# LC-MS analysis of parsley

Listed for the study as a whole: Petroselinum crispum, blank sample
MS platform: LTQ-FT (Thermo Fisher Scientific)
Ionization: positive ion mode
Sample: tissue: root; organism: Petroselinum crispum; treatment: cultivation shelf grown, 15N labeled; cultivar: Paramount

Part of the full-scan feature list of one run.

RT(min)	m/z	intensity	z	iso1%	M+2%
58.23	567.2307	1.5e4	-	-	-
58.27	599.2567	5.3e4	1	18	-
58.36	393.1444	3.8e4	-	-	-
58.36	711.2866	2.8e4	1	23	4
58.40	775.2896	6.2e4	1	26	-
58.44	787.2972	9.3e4	1	29	3
58.44	473.1879	3.6e4	2	31	-
58.44	685.2939	3.3e4	1	24	-
58.53	627.2512	6.6e4	1	24	3
58.53	744.2661	1.8e4	-	-	-
58.53	324.2077	1.7e4	-	-	-
58.58	729.3091	7.2e4	1	27	3
58.62	369.2410	1.7e4	1	14	-
58.71	601.2723	4.7e4	1	21	3
58.75	617.2673	2.7e4	-	-	-
58.79	468.2606	6.3e4	1	37	9
58.79	451.2469	2.6e4	1	23	-
58.79	859.2691	2.2e4	1	30	9
58.79	937.5107	2.1e4	1	42	-
58.88	374.1635	2.9e4	2	23	-
58.92	570.2494	2.1e4	-	-	-
58.96	555.2298	8.3e4	1	18	-
59.00	377.1581	5.0e4	2	26	-
59.05	627.2514	5.7e4	1	17	3
59.09	603.2338	1.3e4	1	21	6
59.09	609.3006	1.3e4	1	28	-
59.13	600.2749	6.9e4	-	-	-
59.13	617.2671	3.3e4	1	21	-
59.17	439.2465	8.2e4	1	16	-
59.21	615.2926	3.2e4	1	18	-
59.25	651.2878	5.2e4	1	23	3
59.29	619.2827	2.6e4	1	18	-
59.33	687.3087	4.0e4	1	26	3
59.33	587.2564	1.6e4	1	19	-
59.42	479.1922	4.0e4	1	21	-
59.42	729.3086	3.5e4	1	24	-
59.42	631.2827	2.0e4	1	19	-
59.46	725.2521	3.5e4	1	23	-
59.46	357.1339	1.7e4	1	12	-
59.51	324.2077	2.0e4	-	-	-
